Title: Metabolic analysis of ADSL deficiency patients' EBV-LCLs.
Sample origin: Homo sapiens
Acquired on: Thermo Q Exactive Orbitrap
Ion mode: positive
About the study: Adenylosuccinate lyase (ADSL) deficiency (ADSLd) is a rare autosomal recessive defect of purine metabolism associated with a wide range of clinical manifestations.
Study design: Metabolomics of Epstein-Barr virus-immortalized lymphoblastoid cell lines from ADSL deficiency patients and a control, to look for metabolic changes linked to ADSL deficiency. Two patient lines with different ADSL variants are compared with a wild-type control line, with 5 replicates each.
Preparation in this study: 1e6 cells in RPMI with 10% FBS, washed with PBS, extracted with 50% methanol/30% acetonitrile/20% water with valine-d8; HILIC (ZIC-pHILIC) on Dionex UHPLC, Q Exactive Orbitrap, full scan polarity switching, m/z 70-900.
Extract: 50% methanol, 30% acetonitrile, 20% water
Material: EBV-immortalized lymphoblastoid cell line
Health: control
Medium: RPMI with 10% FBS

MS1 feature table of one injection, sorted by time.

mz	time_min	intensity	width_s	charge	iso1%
162.106	7.49	6.5e5	11	-	-
162.118	7.49	5.6e5	24	1	13
95.060	7.49	4.7e5	40	-	-
82.053	7.49	4.7e5	135	-	-
208.128	7.49	2.0e5	143	-	-
132.066	7.49	1.9e5	19	-	-
162.086	7.49	1.4e5	5	-	-
200.201	7.49	1.2e5	55	-	-
155.118	7.49	9.4e4	16	-	-
162.122	7.51	2.8e5	27	-	-
222.170	7.51	1.4e5	45	-	-
162.100	7.51	1.4e5	14	-	-
162.098	7.51	1.3e5	13	-	-
610.183	7.51	1.2e5	15	-	-
237.170	7.51	9.9e4	48	-	-
162.140	7.51	9.6e4	6	-	-
314.180	7.51	9.0e4	20	-	-
162.168	7.53	1.9e5	13	-	-
164.067	7.53	1.4e5	34	-	-
144.065	7.53	1.2e5	5	-	-
128.143	7.53	8.9e4	24	-	-
570.457	7.53	8.5e4	13	-	-
81.045	7.55	8.0e5	139	-	-
215.125	7.55	3.0e5	20	-	-
273.167	7.55	2.5e5	10	-	-
229.141	7.55	1.3e5	11	-	-
540.447	7.55	1.1e5	24	-	-
203.015	7.55	1.0e5	20	-	-
158.118	7.55	8.8e4	10	-	-
512.415	7.57	1.0e5	23	-	-
223.169	7.57	8.9e4	20	-	-
163.110	7.59	3.3e5	25	-	-
360.047	7.59	1.1e5	30	-	-
358.050	7.59	1.1e5	38	-	-
208.108	7.61	2.2e5	161	-	-
164.116	7.63	4.9e5	25	-	-
162.093	7.63	3.3e5	13	-	-
161.092	7.63	2.6e5	30	-	-
186.113	7.63	1.4e5	24	-	-
162.096	7.63	1.1e5	8	-	-
483.408	7.63	9.8e4	16	-	-
218.110	7.63	8.5e4	33	-	-
99.055	7.65	3.6e5	185	-	-
162.126	7.65	1.0e5	24	-	-
283.175	7.65	9.2e4	19	-	-
87.044	7.65	8.8e4	13	-	-
172.153	7.65	8.4e4	9	-	-
88.076	7.68	1.1e6	21	-	-
146.111	7.68	1.3e5	8	-	-
171.120	7.68	9.7e4	45	-	-
141.114	7.70	1.0e6	16	-	-
162.170	7.70	1.6e5	14	-	-
125.084	7.70	1.3e5	58	-	-
239.089	7.70	1.2e5	16	-	-
89.071	7.70	1.2e5	114	-	-
115.095	7.70	9.7e4	69	-	-
102.068	7.70	8.9e4	6	-	-
151.087	7.70	8.8e4	114	-	-
395.356	7.70	8.4e4	30	-	-
235.154	7.72	1.4e5	136	-	-
139.050	7.72	1.3e5	8	-	-
406.203	7.72	1.2e5	50	-	-
94.065	7.74	1.6e5	19	-	-
144.102	7.76	1.1e6	9	-	-
211.144	7.76	1.0e5	38	-	-
215.175	7.78	1.1e5	21	-	-
279.101	7.78	8.4e4	18	-	-
98.984	7.80	2.8e5	20	-	-
336.311	7.80	1.1e5	107	-	-
140.071	7.80	8.6e4	16	-	-
350.326	7.84	2.2e5	166	-	-
224.113	7.84	8.5e4	30	-	-
146.137	7.86	1.0e5	20	-	-
231.143	7.86	9.7e4	91	-	-
203.139	7.89	1.6e5	38	-	-
432.068	7.89	1.2e5	30	-	-
210.113	7.89	1.0e5	13	-	-
146.112	7.91	1.3e5	18	-	-
220.182	7.93	9.1e4	40	-	-
229.141	7.95	1.2e5	14	-	-
255.101	7.97	6.2e5	20	-	-
185.092	7.97	1.5e5	110	-	-
430.071	7.97	1.2e5	25	-	-
115.075	7.97	8.9e4	20	-	-
140.011	7.99	2.4e5	178	-	-
212.128	7.99	1.8e5	23	-	-
320.243	7.99	1.2e5	105	-	-
88.076	8.01	1.0e6	20	-	-
205.068	8.03	9.9e5	29	1	8
188.035	8.03	5.5e5	19	-	-
210.017	8.03	2.2e5	16	-	-
405.200	8.05	4.8e5	126	-	-
149.027	8.05	3.4e5	19	-	-
250.010	8.05	1.3e5	19	-	-
237.170	8.05	1.1e5	24	-	-
188.027	8.05	1.0e5	24	-	-
570.457	8.05	8.7e4	20	-	-
212.085	8.07	2.4e5	30	-	-
247.079	8.07	1.7e5	18	-	-
140.071	8.07	9.0e4	9	-	-
102.128	8.10	6.0e5	29	-	-
142.123	8.10	1.0e5	78	-	-
205.119	8.10	9.4e4	15	-	-
229.141	8.10	8.9e4	45	-	-
98.984	8.12	2.8e5	16	-	-
254.139	8.20	9.6e4	90	-	-
201.087	8.20	8.3e4	25	-	-
156.102	8.22	2.3e5	33	-	-
141.114	8.24	9.8e5	18	-	-
295.166	8.24	1.4e5	127	-	-
232.127	8.24	1.1e5	30	-	-
140.070	8.24	1.0e5	14	-	-
269.040	8.26	2.5e5	16	-	-
247.129	8.26	1.5e5	34	-	-
296.918	8.26	9.4e4	69	-	-
171.120	8.26	9.3e4	20	-	-
179.107	8.26	9.2e4	20	-	-
786.164	8.29	1.1e5	16	-	-
210.170	8.31	1.3e5	141	-	-
155.082	8.31	9.4e4	33	-	-
141.113	8.33	1.0e6	5	-	-
126.055	8.33	4.7e5	131	-	-
197.089	8.33	3.2e5	19	-	-
172.120	8.33	2.1e5	5	-	-
291.021	8.33	1.7e5	19	-	-
228.084	8.33	9.3e4	86	-	-
167.095	8.33	8.9e4	27	-	-
309.204	8.35	1.1e5	34	-	-
329.013	8.35	8.2e4	10	-	-
343.234	8.39	1.4e5	23	-	-
101.074	8.39	8.6e4	21	-	-
335.157	8.43	1.5e5	107	-	-
112.076	8.43	1.1e5	87	-	-
140.071	8.43	8.6e4	10	-	-
141.114	8.45	1.1e6	11	-	-
88.076	8.45	1.0e6	15	-	-
132.066	8.45	2.4e5	23	-	-
139.050	8.45	1.7e5	52	-	-
406.203	8.47	1.2e5	42	-	-
191.082	8.47	1.0e5	47	-	-
362.023	8.52	8.5e4	44	-	-
159.077	8.54	2.1e5	25	-	-
256.059	8.54	1.5e5	54	-	-
180.087	8.56	1.5e5	21	-	-
101.107	8.56	1.1e5	53	-	-
228.269	8.56	1.1e5	68	-	-
234.918	8.58	3.6e5	87	-	-
206.114	8.58	2.4e5	18	-	-
140.071	8.58	1.0e5	6	-	-
296.052	8.60	1.3e5	48	-	-
212.124	8.60	1.1e5	14	-	-
344.091	8.60	9.5e4	11	-	-
261.160	8.60	8.3e4	30	-	-
212.062	8.62	1.4e5	10	-	-
212.033	8.62	8.9e4	52	-	-
168.946	8.64	3.8e5	91	-	-
318.900	8.64	1.0e5	39	-	-
234.134	8.66	3.1e5	169	-	-
98.984	8.66	2.6e5	13	-	-
537.166	8.66	9.2e4	95	-	-
90.055	8.69	2.3e5	18	-	-
185.056	8.69	1.5e5	15	-	-
256.175	8.69	1.4e5	165	-	-
259.092	8.69	9.0e4	14	-	-
183.113	8.69	8.4e4	32	-	-
263.074	8.71	2.1e5	29	-	-
240.108	8.71	1.9e5	19	-	-
244.079	8.71	1.2e5	45	-	-
202.922	8.71	1.0e5	16	-	-
274.910	8.73	1.5e5	53	-	-
139.050	8.75	1.7e5	21	-	-
166.053	8.77	1.0e6	5	-	-
86.060	8.77	7.9e5	75	-	-
136.062	8.77	7.7e5	159	-	-
182.081	8.77	7.0e5	5	-	-
95.060	8.77	6.2e5	185	-	-
187.108	8.77	6.1e5	5	-	-
175.108	8.77	5.8e5	5	-	-
145.097	8.77	5.4e5	5	-	-
194.118	8.77	5.0e5	130	-	-
112.087	8.77	4.4e5	151	-	-
225.135	8.77	4.2e5	165	-	-
105.042	8.77	4.0e5	106	-	-
111.067	8.77	3.4e5	144	-	-
186.076	8.77	3.1e5	82	-	-
152.047	8.77	3.0e5	100	-	-
127.050	8.77	2.9e5	88	-	-
202.180	8.77	2.5e5	130	-	-
342.202	8.77	2.3e5	5	-	-
252.144	8.77	2.3e5	135	-	-
167.082	8.77	2.2e5	40	-	-
138.055	8.77	2.1e5	130	-	-
117.066	8.77	2.1e5	37	-	-
186.124	8.77	2.0e5	125	-	-
272.150	8.77	2.0e5	158	-	-
168.069	8.77	1.9e5	5	-	-
220.118	8.77	1.9e5	5	-	-
103.087	8.77	1.8e5	56	-	-
141.066	8.77	1.7e5	22	-	-
206.140	8.77	1.5e5	97	-	-
212.064	8.77	1.4e5	13	-	-
102.068	8.77	1.4e5	52	-	-
217.118	8.77	1.4e5	29	-	-
118.082	8.77	1.3e5	50	-	-
382.200	8.77	1.3e5	9	-	-
140.071	8.77	1.1e5	13	-	-
113.071	8.77	1.1e5	33	-	-
111.044	8.77	1.1e5	69	-	-
140.082	8.77	1.1e5	14	-	-
104.067	8.77	1.1e5	13	-	-
187.999	8.77	1.1e5	66	-	-
99.067	8.77	1.0e5	10	-	-
245.063	8.77	1.0e5	13	-	-
328.160	8.77	1.0e5	34	-	-
338.161	8.77	9.7e4	10	-	-
154.044	8.77	9.2e4	24	-	-
169.134	8.77	8.7e4	39	-	-
240.123	8.77	8.5e4	23	-	-
72.081	8.77	8.3e4	9	-	-
201.123	8.77	8.1e4	9	-	-
120.066	8.79	8.6e5	5	-	-
130.123	8.79	1.2e5	20	-	-
130.050	8.79	1.0e5	38	-	-
130.086	8.81	2.8e5	108	-	-
226.068	8.83	1.6e5	49	-	-
144.928	8.85	1.8e5	95	-	-
209.154	8.85	9.0e4	8	-	-
179.107	8.88	8.1e4	34	-	-
153.066	8.90	9.4e4	40	-	-
140.069	8.90	8.3e4	14	-	-
309.986	8.92	1.1e5	9	-	-
171.120	8.92	1.1e5	21	-	-
98.984	8.94	2.9e5	11	-	-
134.081	8.94	1.9e5	33	-	-
169.097	8.94	1.3e5	59	-	-
236.113	8.94	1.1e5	68	-	-
181.122	8.94	9.4e4	23	-	-
219.098	8.94	8.4e4	14	-	-
126.022	8.96	7.4e5	5	-	-
269.994	8.96	1.8e5	14	-	-
107.060	8.96	1.0e5	53	-	-
159.157	8.96	9.7e4	32	-	-
269.111	8.96	9.2e4	53	-	-
262.129	8.96	8.8e4	17	-	-
211.108	8.96	8.8e4	28	-	-
168.077	8.98	1.3e5	33	-	-
168.123	8.98	1.2e5	100	-	-
109.101	8.98	9.8e4	9	-	-
158.173	8.98	9.0e4	30	-	-
164.029	9.00	7.4e5	13	-	-
375.117	9.00	2.7e5	13	-	-
305.069	9.00	2.4e5	10	-	-
253.180	9.00	2.0e5	168	-	-
143.118	9.00	1.7e5	21	-	-
332.005	9.00	1.4e5	148	-	-
204.022	9.00	1.2e5	10	-	-
242.158	9.00	1.1e5	25	-	-
167.107	9.00	1.1e5	40	-	-
218.102	9.00	1.1e5	35	-	-
212.009	9.00	9.0e4	22	-	-
173.081	9.00	8.9e4	14	-	-
174.992	9.00	8.9e4	35	-	-
114.091	9.02	1.1e6	66	-	-
158.154	9.02	1.0e6	34	-	-
212.106	9.02	4.6e5	63	-	-
129.066	9.02	4.6e5	18	-	-
126.055	9.02	4.4e5	48	-	-
98.984	9.02	3.3e5	16	-	-
145.986	9.02	3.1e5	177	-	-
103.955	9.02	2.6e5	116	-	-
188.092	9.02	2.4e5	81	-	-
100.112	9.02	2.2e5	165	-	-
212.081	9.02	2.1e5	44	-	-
135.102	9.02	2.0e5	165	-	-
170.092	9.02	1.8e5	34	-	-
101.060	9.02	1.7e5	24	-	-
198.112	9.02	1.7e5	108	-	-
228.123	9.02	1.7e5	111	-	-
212.178	9.02	1.3e5	20	-	-
180.102	9.02	1.3e5	104	-	-
149.100	9.02	1.3e5	64	-	-
154.086	9.02	1.2e5	83	-	-
196.097	9.02	1.1e5	14	-	-
184.097	9.02	1.1e5	18	-	-
210.113	9.02	1.1e5	18	-	-
126.091	9.02	1.0e5	38	-	-
117.091	9.02	9.8e4	9	-	-
98.060	9.02	9.8e4	40	-	-
155.107	9.02	9.5e4	18	-	-
232.040	9.02	9.4e4	23	-	-
131.118	9.02	8.9e4	28	-	-
115.075	9.02	8.7e4	52	-	-
97.076	9.02	8.6e4	14	-	-
159.996	9.02	8.5e4	11	-	-
194.129	9.02	8.2e4	39	-	-
74.060	9.04	1.0e6	15	-	-
162.112	9.04	8.0e5	5	-	-
217.107	9.04	6.8e5	254	-	-
385.129	9.04	5.5e5	16	1	18
212.087	9.04	4.8e5	43	-	-
213.094	9.04	3.7e5	49	-	-
212.126	9.04	3.1e5	13	-	-
258.110	9.04	3.0e5	14	-	-
161.092	9.04	2.9e5	19	-	-
146.118	9.04	2.9e5	5	-	-
149.023	9.04	2.7e5	173	-	-
212.060	9.04	2.7e5	24	-	-
215.094	9.04	2.6e5	50	-	-
204.123	9.04	2.1e5	6	-	-
229.118	9.04	2.0e5	79	-	-
212.067	9.04	1.7e5	6	-	-
244.118	9.04	1.6e5	71	-	-
274.092	9.04	1.6e5	15	-	-
156.138	9.04	1.4e5	117	-	-
144.066	9.04	1.4e5	79	-	-
168.069	9.04	1.3e5	15	-	-
149.117	9.04	1.3e5	72	-	-
212.132	9.04	1.3e5	19	-	-
215.103	9.04	1.2e5	48	-	-
246.133	9.04	1.2e5	39	-	-
212.112	9.04	1.1e5	29	-	-
200.128	9.04	1.1e5	58	-	-
251.175	9.04	1.0e5	83	-	-
163.054	9.04	1.0e5	39	-	-
84.044	9.04	9.8e4	11	-	-
227.139	9.04	9.0e4	30	-	-
104.074	9.04	8.8e4	35	-	-
171.088	9.04	8.7e4	33	-	-
380.112	9.04	8.7e4	13	-	-
178.107	9.04	8.4e4	8	-	-
101.081	9.04	8.3e4	19	-	-
174.076	9.04	8.3e4	11	-	-
311.026	9.07	2.4e5	10	-	-
110.071	9.07	1.2e5	8	-	-
231.098	9.07	1.1e5	9	-	-
231.134	9.07	1.1e5	11	-	-
235.075	9.07	8.9e4	16	-	-
596.216	9.07	8.3e4	9	-	-
275.103	9.09	5.3e5	44	-	-
330.008	9.09	4.6e5	197	-	-
212.103	9.09	3.5e5	48	-	-
310.113	9.09	2.2e5	16	-	-
316.162	9.09	1.6e5	20	-	-
151.032	9.09	1.6e5	103	-	-
447.160	9.09	9.9e4	13	-	-
446.066	9.09	9.0e4	10	-	-
406.132	9.09	8.8e4	15	-	-
333.008	9.09	8.7e4	10	-	-
193.095	9.11	2.7e5	45	-	-
212.109	9.11	2.1e5	35	-	-
202.107	9.11	1.6e5	125	-	-
212.012	9.11	1.1e5	23	-	-
292.103	9.11	1.1e5	11	-	-
142.117	9.11	9.6e4	66	-	-
112.039	9.11	8.8e4	37	-	-
217.070	9.11	8.1e4	24	-	-
286.201	9.13	1.4e5	14	-	-
233.063	9.13	1.3e5	15	-	-
463.979	9.13	1.2e5	19	-	-
298.097	9.13	1.2e5	64	-	-
236.081	9.13	1.0e5	24	-	-
171.120	9.13	1.0e5	19	-	-
140.071	9.13	9.7e4	14	-	-
184.133	9.13	8.6e4	23	-	-
86.060	9.15	7.1e5	9	-	-
245.080	9.15	1.8e5	11	-	-
170.081	9.15	1.5e5	116	-	-
110.060	9.15	1.1e5	25	-	-
225.123	9.15	1.1e5	34	-	-
183.102	9.15	1.0e5	67	-	-
402.128	9.15	9.0e4	20	-	-
105.074	9.17	6.3e5	74	-	-
126.017	9.17	1.9e5	10	-	-
190.050	9.17	1.0e5	26	-	-
295.000	9.19	3.2e5	20	-	-
441.997	9.19	1.9e5	21	-	-
567.011	9.19	1.2e5	13	-	-
126.037	9.19	1.1e5	9	-	-
105.954	9.19	1.1e5	95	-	-
197.117	9.19	1.0e5	14	-	-
173.117	9.19	8.9e4	6	-	-
174.087	9.21	1.1e6	25	1	9
315.158	9.21	7.8e5	40	-	-
189.030	9.21	3.0e5	19	-	-
484.106	9.21	3.0e5	11	-	-
108.011	9.21	2.7e5	15	-	-
126.027	9.21	2.4e5	11	-	-
382.200	9.21	1.9e5	24	-	-
232.118	9.21	1.0e5	40	-	-
520.333	9.21	8.2e4	23	-	-
398.033	9.23	4.5e5	14	-	-
359.092	9.23	2.0e5	18	-	-
545.030	9.23	1.6e5	14	-	-
773.075	9.23	1.5e5	9	-	-
376.051	9.23	1.2e5	9	-	-
226.107	9.23	9.9e4	64	-	-
401.195	9.23	9.4e4	24	-	-
143.049	9.25	9.4e5	14	-	-
420.015	9.25	3.0e5	19	-	-
523.048	9.25	3.0e5	11	-	-
